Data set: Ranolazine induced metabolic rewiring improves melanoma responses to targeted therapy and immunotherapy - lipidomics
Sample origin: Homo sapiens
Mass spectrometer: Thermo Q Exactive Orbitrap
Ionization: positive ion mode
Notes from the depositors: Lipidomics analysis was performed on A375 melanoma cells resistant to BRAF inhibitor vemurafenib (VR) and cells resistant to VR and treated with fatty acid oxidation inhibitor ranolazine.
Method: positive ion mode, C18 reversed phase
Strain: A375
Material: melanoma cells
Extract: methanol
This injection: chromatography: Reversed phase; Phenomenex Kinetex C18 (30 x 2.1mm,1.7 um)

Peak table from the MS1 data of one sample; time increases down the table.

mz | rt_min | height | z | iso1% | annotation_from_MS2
828.6478 | 3.03 | 8.3e5 | 1 | 57 |
584.5251 | 3.03 | 8.0e5 | 1 | 46 | DG 32:1, C35H66O5 [M+NH4]+
946.7187 | 3.03 | 7.1e5 | 1 | 53 |
822.5985 | 3.03 | 5.1e5 | 1 | 55 |
830.6749 | 3.03 | 3.0e5 | - | - |
721.5070 | 3.05 | 1.3e7 | 1 | 52 |
663.4538 | 3.05 | 1.2e7 | 1 | 45 |
787.6675 | 3.05 | 1.0e7 | 1 | 48 |
730.5744 | 3.05 | 7.1e6 | 1 | 44 |
774.6363 | 3.05 | 4.9e6 | 1 | 50 | PC O-36:1, C44H88NO7P [M+H]+
750.5599 | 3.05 | 4.9e6 | 1 | 57 |
680.4804 | 3.05 | 2.9e6 | 1 | 44 |
780.5660 | 3.05 | 2.4e6 | - | - |
764.5741 | 3.05 | 2.1e6 | 1 | 52 |
796.6651 | 3.05 | 6.4e5 | - | - |
610.5411 | 3.05 | 6.1e5 | 1 | 54 |
848.6505 | 3.05 | 6.1e5 | 1 | 66 |
804.5898 | 3.05 | 5.3e5 | 1 | 52 |
866.6631 | 3.05 | 3.2e5 | 1 | 58 |
813.6840 | 3.07 | 2.2e7 | 1 | 56 | SM 42:2;O2, C47H93N2O6P [M+H]+
816.6461 | 3.07 | 5.1e6 | 1 | 50 | PC 38:1, C46H90NO8P [M+H]+
780.5894 | 3.07 | 1.1e6 | 1 | 56 |
824.6515 | 3.07 | 7.1e5 | 1 | 47 |
835.6678 | 3.07 | 2.9e5 | - | - |
784.6662 | 3.09 | 5.7e6 | - | - |
565.5672 | 3.09 | 2.3e6 | - | - |
842.6633 | 3.09 | 2.1e6 | 1 | 51 | PC 40:2, C48H92NO8P [M+H]+
623.6200 | 3.09 | 1.3e6 | - | - |
766.6552 | 3.09 | 1.1e6 | 1 | 44 |
1136.8024 | 3.09 | 9.0e5 | 1 | 59 |
850.6679 | 3.09 | 7.7e5 | 1 | 49 | PC O-42:5, C50H92NO7P [M+H]+
806.6049 | 3.09 | 5.9e5 | 1 | 46 |
652.6722 | 3.09 | 3.4e5 | - | - |
810.6816 | 3.11 | 7.3e6 | - | - | HexCer 42:2;O2, C48H91NO8 [M+H]+
586.5410 | 3.11 | 6.6e6 | 1 | 40 | DG 32:0, C35H68O5 [M+NH4]+
551.5038 | 3.11 | 5.6e6 | 1 | 38 |
801.6851 | 3.11 | 2.8e6 | 1 | 52 |
792.6707 | 3.11 | 1.3e6 | 1 | 56 |
688.6094 | 3.11 | 1.1e6 | 1 | 44 | C40H82NO7+
653.5710 | 3.11 | 7.0e5 | 1 | 34 |
868.6785 | 3.11 | 5.9e5 | - | - | PC 42:3, C50H94NO8P [M+H]+
786.6752 | 3.11 | 5.7e5 | - | - |
569.5142 | 3.11 | 5.0e5 | - | - |
827.7018 | 3.11 | 4.8e5 | - | - |
591.4966 | 3.11 | 4.5e5 | - | - |
892.6791 | 3.11 | 2.9e5 | - | - |
612.5566 | 3.13 | 4.9e6 | 1 | 40 | DG 34:1, C37H70O5 [M+NH4]+
798.6816 | 3.13 | 2.2e6 | - | - | HexCer 41:1;O2, C47H91NO8 [M+H]+
974.7499 | 3.13 | 1.7e6 | 1 | 59 |
339.2896 | 3.13 | 1.1e6 | 1 | 27 | C21H39O3+
800.6529 | 3.13 | 4.9e5 | - | - |
780.6699 | 3.13 | 4.7e5 | - | - |
594.5822 | 3.13 | 4.6e5 | - | - |
776.6499 | 3.13 | 4.3e5 | 1 | 51 |
576.5719 | 3.13 | 3.1e5 | - | - |
815.6993 | 3.16 | 1.3e7 | 1 | 49 | SM 42:1;O2, C47H95N2O6P [M+H]+
638.5723 | 3.16 | 1.7e6 | 1 | 48 | DG 36:2, C39H72O5 [M+NH4]+
646.6138 | 3.16 | 1.6e6 | 1 | 49 |
620.5982 | 3.16 | 1.1e6 | 1 | 39 | C40H77NO3 [M+H]+
628.6038 | 3.16 | 8.4e5 | 1 | 47 |
802.6685 | 3.16 | 7.6e5 | - | - |
602.5874 | 3.16 | 6.5e5 | - | - |
662.5722 | 3.16 | 6.4e5 | - | - |
818.6609 | 3.16 | 5.5e5 | 1 | 44 |
759.6094 | 3.16 | 4.9e5 | - | - |
600.5566 | 3.16 | 3.9e5 | - | - |
841.7165 | 3.16 | 3.3e5 | - | - |
812.6976 | 3.18 | 1.4e7 | - | - |
844.6797 | 3.18 | 1.6e6 | 1 | 55 | PC 40:1, C48H94NO8P [M+H]+
870.6949 | 3.18 | 1.4e6 | 1 | 61 |
1416.9921 | 3.18 | 3.9e5 | 1 | 87 |
852.6837 | 3.18 | 3.4e5 | 1 | 56 |
313.2738 | 3.20 | 5.1e6 | 1 | 21 | C19H37O3+
794.6869 | 3.20 | 2.8e6 | 1 | 55 |
555.5354 | 3.20 | 1.2e6 | - | - |
597.5459 | 3.20 | 9.6e5 | - | - | C37H72O5 [M+H]+
834.6793 | 3.20 | 8.4e5 | - | - |
634.6142 | 3.20 | 8.1e5 | 1 | 40 |
716.6405 | 3.20 | 5.3e5 | 1 | 48 | C42H86NO7+
573.4886 | 3.20 | 4.6e5 | 1 | 37 |
1443.0077 | 3.20 | 4.4e5 | 1 | 91 |
616.6038 | 3.20 | 3.8e5 | - | - |
829.7195 | 3.20 | 3.8e5 | - | - |
829.6528 | 3.20 | 3.7e5 | - | - |
852.6474 | 3.20 | 3.5e5 | 1 | 57 |
264.2682 | 3.20 | 3.5e5 | - | - |
894.6947 | 3.20 | 3.1e5 | 1 | 58 |
896.7100 | 3.20 | 2.9e5 | 1 | 62 |
614.5724 | 3.22 | 1.7e7 | 1 | 41 | DG 34:0, C37H72O5 [M+NH4]+
579.5352 | 3.22 | 1.7e7 | 1 | 40 | C37H71O4+
648.6294 | 3.22 | 7.0e6 | 1 | 45 |
630.6189 | 3.22 | 3.8e6 | 1 | 44 |
622.6138 | 3.22 | 3.3e6 | 1 | 46 |
640.5880 | 3.22 | 2.6e6 | 1 | 40 | DG 36:1, C39H74O5 [M+NH4]+
604.6033 | 3.22 | 2.1e6 | 1 | 44 |
619.5279 | 3.22 | 1.2e6 | - | - |
1445.0222 | 3.22 | 1.1e6 | 1 | 80 |
706.6826 | 3.22 | 8.9e5 | - | - |
1419.0058 | 3.22 | 7.4e5 | 1 | 72 |
680.6669 | 3.22 | 3.7e5 | - | - |
1427.9947 | 3.22 | 3.5e5 | - | - |
826.7129 | 3.22 | 3.4e5 | - | - |
599.5040 | 3.22 | 3.0e5 | - | - |
575.5042 | 3.24 | 1.6e6 | 1 | 46 |
601.5198 | 3.24 | 1.4e6 | 1 | 46 | C37H70NaO4+
1471.0379 | 3.24 | 5.4e5 | 1 | 88 |
830.7015 | 3.24 | 4.7e5 | 1 | 57 |
636.6296 | 3.26 | 1.4e6 | 1 | 46 | Cer 41:1;O2, C41H81NO3 [M+H]+
872.7103 | 3.26 | 1.3e6 | 1 | 58 | PC 42:1, C50H98NO8P [M+H]+
830.6631 | 3.26 | 1.2e6 | 1 | 51 |
618.6191 | 3.26 | 8.6e5 | 1 | 49 | Cer 41:1;O2, C41H81NO3 [M+H-H2O]+
846.6951 | 3.26 | 6.3e5 | - | - | PC 40:0, C48H96NO8P [M+H]+
1430.0078 | 3.26 | 3.6e5 | 1 | 91 |
642.6036 | 3.28 | 1.4e7 | 1 | 43 |
341.3053 | 3.28 | 5.2e6 | 1 | 22 | C21H41O3+
603.5357 | 3.28 | 8.5e5 | 1 | 44 |
583.5669 | 3.28 | 6.1e5 | - | - | C37H75O4+
625.5770 | 3.28 | 5.3e5 | - | - |
898.7262 | 3.28 | 4.7e5 | 1 | 61 | PC 44:2, C52H100NO8P [M+H]+
607.5665 | 3.30 | 1.5e7 | 1 | 43 | C39H75O4+
650.6449 | 3.30 | 8.6e6 | 1 | 47 | Cer 42:1;O2, C42H83NO3 [M+H]+
632.6345 | 3.30 | 4.9e6 | 1 | 47 | Cer 42:1;O2, C42H83NO3 [M+H-H2O]+
577.5200 | 3.30 | 1.6e6 | 1 | 42 |
647.5592 | 3.30 | 8.7e5 | - | - |
1423.0368 | 3.30 | 6.1e5 | - | - |
900.7418 | 3.35 | 5.0e5 | 1 | 64 |
874.7223 | 3.35 | 3.6e5 | - | - |
383.3315 | 3.37 | 4.3e5 | 1 | 29 |
367.3367 | 3.41 | 1.4e6 | 1 | 28 |
882.7344 | 3.41 | 1.1e6 | - | - |
698.6665 | 3.44 | 3.8e5 | - | - |
880.7188 | 3.48 | 1.4e6 | 1 | 65 |
792.7086 | 3.48 | 3.7e5 | - | - | C49H94NO6+
766.6930 | 3.48 | 3.4e5 | 1 | 45 |
688.6031 | 3.54 | 2.2e6 | 1 | 50 | CE 20:5, C47H74O2 [M+NH4]+
820.7390 | 3.54 | 2.1e6 | 1 | 58 |
846.7546 | 3.54 | 1.9e6 | 1 | 59 |
794.7235 | 3.54 | 1.7e6 | 1 | 54 |
896.7699 | 3.54 | 7.5e5 | 1 | 63 |
870.7548 | 3.54 | 3.5e5 | 1 | 64 |
714.6183 | 3.57 | 1.4e7 | 1 | 54 | CE 22:6, C49H76O2 [M+NH4]+
898.7847 | 3.57 | 1.9e6 | 1 | 60 |
872.7699 | 3.57 | 1.6e6 | 1 | 62 |
922.7855 | 3.57 | 1.2e6 | 1 | 66 |
834.7545 | 3.57 | 1.1e6 | 1 | 59 | C52H96O6 [M+NH4]+
860.7700 | 3.57 | 9.1e5 | 1 | 56 |
664.6030 | 3.57 | 8.7e5 | 1 | 46 |
808.7388 | 3.57 | 6.6e5 | 1 | 51 |
948.8017 | 3.57 | 5.5e5 | 1 | 70 |
719.5740 | 3.57 | 3.1e5 | - | - |
848.7697 | 3.59 | 1.4e7 | 1 | 59 | TG 50:2, C53H98O6 [M+NH4]+
716.6326 | 3.59 | 1.1e7 | 1 | 52 |
874.7853 | 3.59 | 1.0e7 | 1 | 62 |
822.7540 | 3.59 | 8.0e6 | 1 | 57 | TG 48:1, C51H96O6 [M+NH4]+
690.6180 | 3.59 | 3.8e6 | 1 | 52 |
836.7696 | 3.59 | 2.2e6 | 1 | 55 |
924.8001 | 3.59 | 2.0e6 | 1 | 63 |
950.8162 | 3.59 | 9.6e5 | 1 | 62 |
549.4879 | 3.59 | 7.9e5 | 1 | 42 |
575.5036 | 3.59 | 5.5e5 | 1 | 40 |
886.7852 | 3.59 | 4.0e5 | 1 | 81 | C56H104NO6+
810.7527 | 3.59 | 3.7e5 | - | - |
912.7993 | 3.59 | 2.9e5 | 1 | 76 |
850.7838 | 3.61 | 1.5e7 | 1 | 58 |
862.7853 | 3.61 | 3.7e6 | 1 | 69 |
900.8004 | 3.61 | 3.7e6 | 1 | 62 |
926.8148 | 3.61 | 2.2e6 | 1 | 65 | TG 56:5, C59H104O6 [M+NH4]+
888.8010 | 3.61 | 2.0e6 | 1 | 76 |
692.6323 | 3.61 | 1.5e6 | 1 | 50 |
666.6182 | 3.61 | 1.4e6 | 1 | 53 |
952.8309 | 3.61 | 1.2e6 | 1 | 60 |
742.6494 | 3.61 | 7.7e5 | - | - |
551.5041 | 3.61 | 4.8e5 | 1 | 40 |
914.8159 | 3.61 | 4.7e5 | 1 | 90 |
920.8641 | 3.61 | 3.1e5 | - | - |
876.8006 | 3.63 | 3.1e7 | 1 | 61 |
369.3516 | 3.63 | 2.7e7 | 1 | 31 | C27H45+
902.8161 | 3.63 | 1.1e7 | 1 | 64 | TG 54:3, C57H104O6 [M+NH4]+
744.6648 | 3.63 | 2.4e6 | 1 | 61 |
577.5192 | 3.63 | 2.0e6 | 1 | 40 |
928.8306 | 3.63 | 1.5e6 | 1 | 67 |
917.8299 | 3.63 | 1.4e6 | - | - |
865.8041 | 3.63 | 1.3e6 | 1 | 33 |
603.5347 | 3.63 | 9.8e5 | 1 | 49 | C39H72O5 [M+H-H2O]+
946.8763 | 3.63 | 6.4e5 | - | - |
155.1545 | 3.63 | 3.7e5 | - | - |
161.1325 | 3.63 | 3.4e5 | - | - | C12H17+
147.1168 | 3.63 | 3.0e5 | - | - |
904.8302 | 3.65 | 1.2e7 | 1 | 62 |
930.8468 | 3.65 | 2.6e6 | 1 | 66 |
668.6341 | 3.65 | 2.1e6 | - | - | CE 18:1, C45H78O2 [M+NH4]+
1319.2349 | 3.65 | 1.1e6 | 1 | 99 |
605.5507 | 3.65 | 6.9e5 | 1 | 42 |
945.8599 | 3.65 | 4.8e5 | - | - |
834.7911 | 3.65 | 3.9e5 | - | - |
720.6609 | 3.65 | 3.4e5 | - | - |
980.8615 | 3.65 | 3.1e5 | - | - |
670.6408 | 3.65 | 3.0e5 | - | - |
243.2108 | 3.65 | 2.9e5 | - | - |
892.8291 | 3.67 | 8.1e5 | 1 | 41 |
